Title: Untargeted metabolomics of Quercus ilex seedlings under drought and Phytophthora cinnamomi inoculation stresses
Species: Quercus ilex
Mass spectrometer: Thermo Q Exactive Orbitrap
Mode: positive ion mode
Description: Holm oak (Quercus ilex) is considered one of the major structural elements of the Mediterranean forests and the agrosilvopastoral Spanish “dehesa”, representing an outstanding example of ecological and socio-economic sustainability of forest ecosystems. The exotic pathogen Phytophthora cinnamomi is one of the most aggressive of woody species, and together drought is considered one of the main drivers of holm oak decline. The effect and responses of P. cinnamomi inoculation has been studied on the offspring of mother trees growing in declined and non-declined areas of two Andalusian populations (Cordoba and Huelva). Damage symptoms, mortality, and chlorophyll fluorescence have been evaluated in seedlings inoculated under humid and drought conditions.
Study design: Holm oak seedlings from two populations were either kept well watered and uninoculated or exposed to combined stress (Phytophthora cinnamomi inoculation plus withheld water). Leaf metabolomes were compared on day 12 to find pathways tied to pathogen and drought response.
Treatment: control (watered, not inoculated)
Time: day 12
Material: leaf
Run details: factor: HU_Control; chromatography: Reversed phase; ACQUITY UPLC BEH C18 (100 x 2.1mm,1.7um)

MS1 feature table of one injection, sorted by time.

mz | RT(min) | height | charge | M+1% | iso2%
507.4874 | 10.32 | 5.5e6 | 1 | 38 | -
237.2209 | 10.32 | 4.5e6 | 1 | 17 | -
344.2165 | 10.32 | 3.3e6 | 1 | 18 | -
322.2223 | 10.32 | 1.6e6 | - | - | -
406.1868 | 10.32 | 1.6e6 | - | - | -
219.2104 | 10.32 | 1.5e6 | - | - | -
292.2031 | 10.33 | 6.9e6 | 1 | 21 | 8
907.4644 | 10.33 | 1.4e6 | 1 | 52 | -
677.3706 | 10.33 | 4.7e6 | 1 | 39 | -
347.1716 | 10.33 | 1.8e6 | 2 | 34 | -
104.1067 | 10.34 | 3.4e6 | - | - | -
520.3388 | 10.34 | 3.3e6 | 1 | 29 | -
279.6465 | 10.34 | 2.0e6 | 2 | 33 | -
542.3209 | 10.34 | 1.6e6 | 1 | 27 | -
329.2443 | 10.35 | 1.5e6 | - | - | -
333.2394 | 10.36 | 3.8e6 | 1 | 21 | -
302.2448 | 10.36 | 2.5e6 | - | - | -
277.2133 | 10.36 | 2.1e6 | - | - | -
478.2919 | 10.36 | 1.7e6 | 1 | 32 | -
90.9764 | 10.36 | 8.8e6 | - | - | -
313.1768 | 10.36 | 4.3e6 | 1 | 20 | -
326.1996 | 10.36 | 1.6e6 | - | - | -
325.2343 | 10.37 | 4.3e6 | 1 | 20 | 9
371.1620 | 10.37 | 1.3e6 | - | - | -
353.2678 | 10.37 | 4.2e6 | 1 | 22 | -
391.2238 | 10.37 | 2.7e6 | 1 | 21 | -
437.2203 | 10.37 | 1.9e6 | 1 | 24 | -
370.2944 | 10.37 | 1.6e6 | 1 | 25 | -
991.5585 | 10.37 | 1.5e6 | 1 | 53 | -
425.2866 | 10.38 | 3.7e6 | 1 | 26 | -
253.2133 | 10.38 | 6.0e6 | 1 | 17 | -
367.2811 | 10.38 | 2.7e6 | - | - | -
539.3181 | 10.39 | 8.5e6 | 1 | 30 | 7
745.4120 | 10.39 | 1.4e6 | 1 | 39 | -
376.3179 | 10.40 | 6.2e6 | 1 | 23 | -
374.3022 | 10.40 | 5.9e6 | 1 | 25 | -
336.3255 | 10.40 | 1.6e6 | 1 | 27 | -
98.9839 | 10.40 | 8.1e6 | - | - | -
315.2525 | 10.41 | 3.0e6 | 1 | 19 | -
335.2550 | 10.41 | 2.8e6 | 1 | 21 | -
275.2576 | 10.41 | 2.6e6 | 1 | 18 | -
385.2916 | 10.42 | 1.0e7 | 1 | 21 | 3
331.2837 | 10.42 | 2.0e6 | 1 | 16 | -
380.2450 | 10.42 | 1.3e6 | 2 | 35 | -
429.3178 | 10.42 | 8.3e6 | 1 | 25 | -
677.3707 | 10.42 | 7.0e6 | 1 | 37 | 9
473.3439 | 10.42 | 6.1e6 | 1 | 26 | -
497.3591 | 10.42 | 5.3e6 | 1 | 32 | -
517.3700 | 10.42 | 4.2e6 | 1 | 28 | -
561.3963 | 10.42 | 3.1e6 | 1 | 28 | -
347.1715 | 10.42 | 2.8e6 | 2 | 31 | -
605.4224 | 10.42 | 2.1e6 | 1 | 40 | -
649.4485 | 10.42 | 1.3e6 | 1 | 43 | -
424.3626 | 10.42 | 1.3e6 | - | - | -
481.3644 | 10.43 | 3.9e6 | 1 | 38 | -
512.4147 | 10.43 | 1.7e6 | 1 | 30 | -
505.2529 | 10.43 | 1.6e6 | 1 | 27 | -
468.3885 | 10.43 | 1.6e6 | 1 | 20 | -
556.4408 | 10.43 | 1.5e6 | 1 | 27 | -
679.4168 | 10.44 | 3.4e6 | 1 | 47 | 9
357.2030 | 10.45 | 5.0e6 | 1 | 21 | -
309.2393 | 10.45 | 1.7e6 | - | - | -
90.9764 | 10.45 | 9.3e6 | - | - | -
479.3486 | 10.45 | 1.7e6 | 1 | 38 | -
267.2288 | 10.45 | 1.4e6 | - | - | -
357.2242 | 10.46 | 1.3e6 | - | - | -
425.3768 | 10.46 | 1.1e7 | 1 | 35 | 5
142.0347 | 10.47 | 3.5e6 | - | - | -
559.5187 | 10.47 | 1.1e7 | 1 | 39 | 7
370.2320 | 10.47 | 8.3e6 | 1 | 21 | -
245.2258 | 10.47 | 4.3e6 | 1 | 19 | -
325.3205 | 10.47 | 3.4e6 | 1 | 24 | -
348.2377 | 10.47 | 3.4e6 | 1 | 34 | 18
311.3052 | 10.47 | 3.3e6 | 1 | 21 | -
432.2026 | 10.47 | 2.3e6 | 1 | 24 | -
339.3366 | 10.47 | 2.1e6 | 1 | 32 | -
299.2365 | 10.47 | 1.9e6 | - | - | -
438.2192 | 10.47 | 1.9e6 | - | - | -
184.1692 | 10.47 | 1.8e6 | - | - | -
75.5601 | 10.47 | 1.7e6 | - | - | -
198.1850 | 10.47 | 1.4e6 | - | - | -
416.1868 | 10.47 | 1.3e6 | - | - | -
580.3961 | 10.48 | 2.0e6 | 1 | 36 | -
348.3002 | 10.48 | 1.3e6 | - | - | -
311.2549 | 10.48 | 8.1e6 | 1 | 21 | -
423.2386 | 10.48 | 1.5e6 | 2 | 41 | -
829.5058 | 10.49 | 4.5e6 | 1 | 48 | 16
515.3178 | 10.49 | 1.8e6 | 1 | 21 | -
522.3544 | 10.50 | 6.1e6 | 1 | 29 | 7
394.3519 | 10.50 | 3.0e6 | 1 | 23 | -
575.4118 | 10.50 | 2.9e6 | 1 | 35 | -
377.3252 | 10.50 | 1.8e6 | 1 | 26 | -
351.2497 | 10.50 | 1.8e6 | - | - | -
619.4379 | 10.50 | 1.6e6 | 1 | 36 | -
350.3256 | 10.50 | 1.6e6 | 1 | 23 | -
339.2498 | 10.50 | 1.4e6 | - | - | -
487.3595 | 10.50 | 9.6e6 | 1 | 28 | 5
531.3857 | 10.50 | 4.9e6 | 1 | 36 | -
280.6544 | 10.50 | 4.3e6 | 2 | 30 | -
544.3362 | 10.50 | 3.7e6 | 1 | 27 | -
482.4041 | 10.50 | 2.5e6 | 1 | 35 | -
438.3780 | 10.50 | 1.9e6 | - | - | -
277.2132 | 10.51 | 2.7e6 | 1 | 20 | -
526.4303 | 10.51 | 2.0e6 | 1 | 24 | -
104.1067 | 10.51 | 1.2e7 | 1 | 6 | -
497.3593 | 10.51 | 2.8e6 | 1 | 34 | -
326.2449 | 10.51 | 2.3e6 | 1 | 21 | -
90.9764 | 10.52 | 9.8e6 | - | - | -
496.3387 | 10.52 | 7.7e6 | 1 | 29 | -
501.3541 | 10.52 | 6.7e6 | - | - | -
377.2654 | 10.52 | 6.1e6 | 1 | 25 | -
518.3204 | 10.52 | 4.9e6 | 1 | 26 | -
267.6465 | 10.52 | 3.8e6 | 2 | 28 | -
349.2705 | 10.52 | 5.9e6 | 1 | 22 | -
327.2886 | 10.52 | 1.6e6 | - | - | -
98.9839 | 10.53 | 8.1e6 | - | - | -
616.5264 | 10.53 | 2.3e6 | 1 | 42 | -
306.2189 | 10.53 | 1.6e6 | - | - | -
454.2919 | 10.53 | 1.5e6 | - | - | -
352.2152 | 10.53 | 3.3e6 | 1 | 19 | -
604.5263 | 10.53 | 2.7e6 | 1 | 42 | -
346.3309 | 10.53 | 1.5e6 | - | - | -
247.2416 | 10.53 | 1.3e6 | - | - | -
383.2634 | 10.53 | 1.3e6 | - | - | -
399.2410 | 10.54 | 8.4e6 | 1 | 22 | -
353.2445 | 10.54 | 7.5e6 | 1 | 19 | 9
315.2888 | 10.54 | 5.9e6 | 1 | 21 | -
405.2580 | 10.54 | 5.3e6 | 1 | 24 | -
265.2521 | 10.54 | 4.2e6 | 1 | 21 | -
651.5522 | 10.54 | 3.3e6 | 1 | 40 | -
383.3260 | 10.54 | 2.4e6 | 1 | 25 | -
476.4089 | 10.54 | 2.0e6 | 1 | 32 | -
615.4220 | 10.54 | 1.9e6 | 1 | 40 | -
360.3464 | 10.54 | 1.9e6 | - | - | -
332.3153 | 10.54 | 1.9e6 | - | - | -
325.2344 | 10.54 | 1.6e6 | - | - | -
473.2452 | 10.54 | 1.3e6 | - | - | -
502.3574 | 10.55 | 2.2e6 | - | - | -
439.3562 | 10.55 | 6.8e6 | 1 | 34 | -
423.3612 | 10.55 | 3.1e6 | 1 | 33 | -
505.2527 | 10.55 | 1.3e6 | - | - | -
541.3337 | 10.56 | 4.4e6 | 1 | 33 | 34
337.3067 | 10.57 | 9.3e6 | 1 | 20 | -
515.3180 | 10.57 | 3.5e6 | 1 | 33 | -
339.2499 | 10.58 | 2.1e6 | - | - | -
256.2630 | 10.59 | 1.0e7 | 1 | 17 | -
104.1067 | 10.59 | 7.3e6 | 1 | 6 | -
323.1951 | 10.59 | 6.7e6 | 1 | 20 | -
301.2007 | 10.59 | 2.5e6 | 1 | 21 | 13
363.1835 | 10.59 | 2.5e6 | 1 | 19 | -
280.6543 | 10.59 | 2.3e6 | 2 | 33 | -
279.2315 | 10.59 | 1.3e6 | - | - | -
522.3544 | 10.59 | 4.3e6 | 1 | 24 | -
544.3364 | 10.59 | 2.6e6 | 1 | 31 | -
393.2392 | 10.59 | 1.6e6 | - | - | -
301.2134 | 10.59 | 1.5e6 | - | - | -
501.3541 | 10.60 | 2.8e6 | 1 | 33 | -
497.3592 | 10.61 | 2.1e6 | 1 | 37 | -
103.0064 | 10.62 | 8.3e6 | - | - | -
328.2605 | 10.62 | 7.6e6 | 1 | 23 | -
220.9341 | 10.62 | 2.9e6 | - | - | -
322.2712 | 10.62 | 2.2e6 | 1 | 18 | -
306.2786 | 10.62 | 2.1e6 | 1 | 22 | -
168.9569 | 10.62 | 1.6e6 | - | - | -
439.3563 | 10.63 | 9.9e6 | 1 | 28 | -
479.3487 | 10.63 | 7.0e6 | 1 | 32 | -
541.3347 | 10.63 | 3.2e6 | 1 | 24 | -
191.1790 | 10.63 | 2.9e6 | 1 | 12 | -
533.5008 | 10.65 | 1.1e7 | 1 | 37 | 8
294.2190 | 10.65 | 4.9e6 | 1 | 20 | 7
207.1740 | 10.65 | 3.9e6 | 1 | 14 | -
217.1948 | 10.65 | 1.7e6 | - | - | -
372.2414 | 10.65 | 1.3e6 | - | - | -
340.2154 | 10.65 | 8.1e6 | 1 | 16 | -
511.5189 | 10.65 | 1.9e6 | 1 | 38 | -
75.0439 | 10.66 | 1.0e7 | - | - | -
335.2550 | 10.66 | 2.4e6 | 1 | 18 | -
441.3722 | 10.67 | 7.0e6 | 1 | 32 | -
423.3614 | 10.67 | 5.2e6 | 1 | 34 | -
543.3348 | 10.67 | 4.8e6 | 1 | 32 | -
457.3668 | 10.67 | 2.1e6 | 1 | 29 | -
376.3179 | 10.67 | 1.9e6 | 1 | 25 | -
497.3388 | 10.67 | 1.4e6 | 1 | 41 | -
140.0679 | 10.68 | 1.4e6 | - | - | -
325.2708 | 10.68 | 4.9e6 | 1 | 20 | -
90.9764 | 10.69 | 1.2e7 | - | - | -
545.4014 | 10.69 | 1.9e6 | 1 | 34 | -
369.2968 | 10.69 | 1.1e7 | 1 | 21 | -
125.9860 | 10.69 | 1.0e7 | 1 | 4 | -
413.3230 | 10.69 | 9.4e6 | 1 | 27 | 4
74.0962 | 10.69 | 8.0e6 | - | - | -
457.3492 | 10.69 | 6.8e6 | 1 | 29 | -
353.2656 | 10.69 | 5.0e6 | 1 | 20 | -
501.3753 | 10.69 | 3.5e6 | 1 | 30 | -
184.9730 | 10.69 | 2.1e6 | - | - | -
408.3677 | 10.69 | 1.4e6 | - | - | -
303.2313 | 10.70 | 1.3e6 | - | - | -
348.2865 | 10.70 | 1.3e6 | - | - | -
290.2448 | 10.70 | 3.8e6 | 1 | 18 | -
268.2633 | 10.71 | 4.7e6 | 1 | 16 | -
79.0752 | 10.71 | 3.0e6 | - | - | -
301.2522 | 10.72 | 6.8e6 | - | - | -
441.8878 | 10.72 | 6.1e6 | 2 | 54 | -
434.2183 | 10.72 | 4.3e6 | 1 | 27 | -
313.3202 | 10.72 | 3.2e6 | 1 | 28 | -
502.2054 | 10.72 | 2.0e6 | 1 | 30 | -
418.2022 | 10.72 | 1.9e6 | - | - | -
322.2325 | 10.72 | 1.3e6 | - | - | -
327.3361 | 10.72 | 1.1e7 | 1 | 21 | -
647.5021 | 10.72 | 5.6e6 | 1 | 47 | -
350.2531 | 10.72 | 4.8e6 | 1 | 26 | -
440.2353 | 10.72 | 4.5e6 | 1 | 23 | -
341.3524 | 10.72 | 4.2e6 | 1 | 29 | -
382.2026 | 10.72 | 3.8e6 | 1 | 27 | 63
247.2416 | 10.72 | 3.6e6 | 1 | 23 | -
76.0640 | 10.72 | 3.5e6 | - | - | -
382.2791 | 10.72 | 3.5e6 | 1 | 40 | -
70.5685 | 10.72 | 2.9e6 | - | - | -
582.4120 | 10.72 | 2.3e6 | 1 | 38 | -
325.3215 | 10.72 | 2.0e6 | - | - | -
390.1976 | 10.72 | 1.9e6 | 1 | 28 | 73
582.5234 | 10.72 | 1.9e6 | 2 | 79 | -
361.2345 | 10.72 | 1.7e6 | - | - | -
184.1691 | 10.72 | 1.4e6 | - | - | -
73.2394 | 10.72 | 1.4e6 | - | - | -
482.3823 | 10.73 | 1.9e6 | - | - | -
424.2185 | 10.73 | 1.7e6 | - | - | -
370.2237 | 10.73 | 1.4e6 | - | - | -
356.2793 | 10.73 | 1.3e6 | - | - | -
74.0962 | 10.73 | 8.7e6 | - | - | -
301.7536 | 10.73 | 3.5e6 | - | - | -
485.3594 | 10.75 | 3.3e6 | 1 | 27 | -
634.5372 | 10.76 | 1.7e6 | 1 | 40 | -
379.2812 | 10.76 | 6.4e6 | 1 | 21 | -
481.3643 | 10.76 | 3.4e6 | - | - | -
415.2361 | 10.76 | 2.0e6 | 1 | 24 | -
573.5319 | 10.77 | 1.7e6 | 1 | 38 | -
125.9860 | 10.77 | 1.0e7 | - | - | -
496.2942 | 10.77 | 2.1e6 | 1 | 36 | -
319.1938 | 10.79 | 2.0e6 | - | - | -
325.2108 | 10.79 | 1.5e6 | - | - | -
501.3751 | 10.81 | 2.6e6 | 1 | 28 | -
545.4012 | 10.81 | 1.7e6 | 1 | 33 | -
149.0181 | 10.81 | 1.4e6 | - | - | -
330.2761 | 10.82 | 1.1e7 | 1 | 22 | -
308.2942 | 10.82 | 3.4e6 | 1 | 20 | -
457.3490 | 10.82 | 3.0e6 | 1 | 21 | -
395.2550 | 10.82 | 1.6e6 | 1 | 24 | -
325.2707 | 10.82 | 4.2e6 | 1 | 20 | -
413.3229 | 10.82 | 3.2e6 | 1 | 24 | -
369.2968 | 10.83 | 3.8e6 | 1 | 19 | -
270.2786 | 10.83 | 2.1e6 | 1 | 17 | -
292.2605 | 10.83 | 4.0e6 | 1 | 17 | -
408.3076 | 10.85 | 4.5e6 | 1 | 25 | -
228.1954 | 10.85 | 1.4e6 | - | - | -
365.3020 | 10.85 | 1.3e6 | 1 | 24 | -
483.3803 | 10.86 | 1.4e6 | 1 | 35 | -
533.2843 | 10.87 | 2.2e6 | 1 | 27 | -
466.5337 | 10.88 | 2.1e6 | 1 | 37 | -
318.2762 | 10.89 | 9.5e6 | 1 | 21 | -
296.2944 | 10.89 | 2.9e6 | 1 | 27 | -
323.2551 | 10.89 | 1.9e6 | 1 | 22 | -
305.2446 | 10.89 | 1.5e6 | 1 | 19 | -
337.3069 | 10.90 | 1.9e6 | 1 | 18 | -
495.3800 | 10.90 | 1.9e6 | 1 | 35 | -
408.3077 | 10.91 | 3.6e6 | 1 | 27 | -
125.9860 | 10.92 | 1.1e7 | - | - | -
367.2812 | 10.92 | 1.7e6 | 1 | 21 | -
306.2762 | 10.93 | 1.9e6 | 1 | 22 | -
284.2943 | 10.94 | 1.5e6 | 1 | 18 | -
187.0574 | 10.95 | 1.2e7 | 1 | 7 | -
203.0523 | 10.95 | 1.1e7 | - | - | -
349.2706 | 10.95 | 1.4e6 | - | - | -
327.2201 | 10.97 | 4.5e6 | 1 | 21 | -
341.1994 | 10.97 | 2.8e6 | 1 | 19 | 16
625.5868 | 10.97 | 2.5e6 | 1 | 42 | -
525.3752 | 10.97 | 2.0e6 | 1 | 31 | -
373.2257 | 10.97 | 1.9e6 | - | - | -
437.3229 | 10.97 | 4.1e6 | 1 | 29 | -
481.3491 | 10.97 | 2.9e6 | 1 | 27 | -
350.3023 | 10.97 | 2.6e6 | 1 | 23 | -
393.2967 | 10.97 | 1.7e6 | 1 | 27 | -
116.9815 | 10.99 | 1.4e6 | - | - | -
284.2943 | 10.99 | 5.4e6 | 1 | 20 | -
467.2432 | 10.99 | 4.1e6 | 1 | 35 | 13
306.2763 | 11.00 | 1.2e7 | 1 | 21 | -
494.5650 | 11.01 | 1.1e7 | 1 | 38 | 7
367.2150 | 11.02 | 2.0e6 | - | - | -
321.2094 | 11.02 | 1.5e6 | - | - | -
463.3538 | 11.02 | 1.5e6 | 1 | 35 | -
149.0181 | 11.02 | 1.5e6 | - | - | -
353.2356 | 11.02 | 1.7e6 | 1 | 16 | -
149.0230 | 11.03 | 3.7e6 | - | - | -
332.2919 | 11.04 | 1.1e7 | 1 | 19 | -
429.2394 | 11.04 | 4.8e6 | 1 | 29 | -
310.3100 | 11.04 | 4.1e6 | 1 | 21 | -
450.3570 | 11.04 | 2.6e6 | 1 | 30 | -
803.5420 | 11.04 | 1.8e6 | 1 | 51 | -
371.3149 | 11.05 | 2.2e6 | 1 | 30 | -
813.5108 | 11.05 | 1.3e6 | 1 | 54 | -
508.5808 | 11.06 | 1.5e6 | 1 | 42 | -
381.2969 | 11.08 | 7.6e6 | 1 | 25 | -
481.2834 | 11.11 | 2.8e6 | 1 | 28 | -
185.0417 | 11.15 | 2.7e6 | - | - | -
149.0174 | 11.16 | 1.5e6 | - | - | -
679.5474 | 11.17 | 5.5e6 | 1 | 40 | 10
536.6121 | 11.19 | 1.8e6 | 1 | 46 | -
149.0070 | 11.20 | 1.3e6 | - | - | -
116.9815 | 11.25 | 1.3e6 | - | - | -
355.2515 | 11.27 | 2.0e6 | - | - | -
369.2306 | 11.28 | 1.6e6 | - | - | -
419.3148 | 11.29 | 3.2e6 | 1 | 31 | -
457.2707 | 11.29 | 2.4e6 | 1 | 31 | -
149.0230 | 11.30 | 2.5e6 | - | - | -
360.3231 | 11.32 | 9.3e6 | 1 | 30 | -
338.3412 | 11.32 | 2.9e6 | 1 | 23 | -
162.9913 | 11.35 | 2.8e6 | - | - | -
116.9820 | 11.35 | 1.3e6 | - | - | -
455.3123 | 11.35 | 2.8e6 | 1 | 28 | -
116.9818 | 11.40 | 1.3e6 | - | - | -
149.0069 | 11.48 | 1.8e6 | - | - | -
116.9817 | 11.48 | 1.7e6 | - | - | -
149.0180 | 11.49 | 1.5e6 | - | - | -
116.9901 | 11.49 | 1.3e6 | - | - | -
603.5425 | 11.52 | 1.9e6 | 1 | 45 | -
116.9819 | 11.54 | 1.4e6 | - | - | -
469.3280 | 11.55 | 9.8e6 | 1 | 32 | 5
447.3448 | 11.55 | 1.7e6 | 1 | 34 | -
362.3386 | 11.58 | 2.0e6 | 1 | 22 | -
441.3330 | 11.60 | 3.1e6 | 1 | 30 | -
173.9845 | 11.62 | 3.5e6 | - | - | -
116.9816 | 11.62 | 1.4e6 | - | - | -
116.9819 | 11.64 | 1.8e6 | - | - | -
215.0522 | 11.70 | 4.3e6 | - | - | -
376.3542 | 11.74 | 1.5e6 | - | - | -
116.9900 | 11.77 | 1.3e6 | - | - | -
631.5737 | 11.80 | 9.1e6 | 1 | 43 | 9
116.9819 | 11.81 | 1.8e6 | - | - | -
116.9815 | 11.83 | 1.5e6 | - | - | -
116.9901 | 11.86 | 1.4e6 | - | - | -
116.9816 | 11.88 | 1.4e6 | - | - | -
162.9913 | 11.93 | 3.0e6 | - | - | -
492.8834 | 11.94 | 1.4e6 | - | - | -
116.9900 | 11.98 | 1.4e6 | - | - | -
362.9256 | 11.98 | 2.5e6 | - | - | -
116.9816 | 12.00 | 1.6e6 | - | - | -
961.8021 | 12.03 | 5.9e6 | 1 | 58 | 21
569.3802 | 12.04 | 6.5e6 | 1 | 38 | 7
513.3696 | 12.06 | 1.1e7 | 1 | 33 | 6
492.4402 | 12.06 | 3.5e6 | 1 | 33 | -
685.4345 | 12.07 | 8.6e6 | 1 | 45 | 10
722.5261 | 12.07 | 2.4e6 | 1 | 47 | 12
701.4083 | 12.07 | 1.3e6 | 1 | 54 | -
663.4521 | 12.07 | 1.7e6 | 1 | 44 | -
116.9818 | 12.09 | 1.5e6 | - | - | -
149.0056 | 12.10 | 2.1e6 | - | - | -
929.8241 | 12.10 | 3.2e6 | 1 | 64 | -
430.9130 | 12.14 | 1.6e6 | - | - | -
204.9567 | 12.14 | 1.3e6 | - | - | -
116.9820 | 12.18 | 1.6e6 | - | - | -
116.9900 | 12.22 | 1.5e6 | - | - | -
116.9900 | 12.28 | 1.4e6 | - | - | -
424.8960 | 12.29 | 2.3e6 | - | - | -
116.9816 | 12.30 | 1.7e6 | - | - | -
116.9816 | 12.33 | 1.4e6 | - | - | -
149.0070 | 12.34 | 1.7e6 | - | - | -
116.9901 | 12.38 | 1.3e6 | - | - | -
202.1798 | 12.40 | 3.9e6 | - | - | -
173.9846 | 12.40 | 3.5e6 | - | - | -
356.9088 | 12.40 | 3.4e6 | - | - | -
173.9846 | 12.45 | 3.3e6 | - | - | -
116.9820 | 12.49 | 1.8e6 | - | - | -
197.0781 | 12.51 | 1.5e6 | - | - | -
162.9913 | 12.52 | 3.1e6 | - | - | -
220.9341 | 12.52 | 8.9e6 | - | - | -
288.9217 | 12.52 | 7.5e6 | - | - | -
184.9730 | 12.52 | 5.6e6 | - | - | -
232.9170 | 12.52 | 2.6e6 | - | - | -
137.0657 | 12.53 | 3.5e6 | - | - | -
168.9955 | 12.53 | 1.9e6 | - | - | -
116.9900 | 12.54 | 1.4e6 | - | - | -
158.1536 | 12.56 | 2.1e6 | - | - | -
88.0755 | 12.56 | 1.3e6 | - | - | -
173.0781 | 12.60 | 5.6e6 | - | - | -
236.0711 | 12.60 | 2.6e6 | - | - | -
129.0300 | 12.61 | 1.8e6 | - | - | -
338.2317 | 12.61 | 1.5e6 | 1 | 22 | -
116.9816 | 12.62 | 1.5e6 | - | - | -
122.0962 | 12.62 | 2.9e6 | - | - | -
203.1131 | 12.62 | 1.6e6 | - | - | -
161.0292 | 12.63 | 4.3e6 | - | - | -
430.8620 | 12.64 | 1.3e6 | - | - | -
88.1119 | 12.65 | 7.2e6 | - | - | -
163.0127 | 12.65 | 2.6e6 | - | - | -
201.1193 | 12.65 | 1.3e6 | - | - | -
116.1431 | 12.66 | 2.3e6 | - | - | -
116.9816 | 12.67 | 1.6e6 | - | - | -
173.9846 | 12.68 | 2.9e6 | - | - | -
116.9816 | 12.68 | 1.9e6 | - | - | -
151.0448 | 12.69 | 4.7e6 | - | - | -
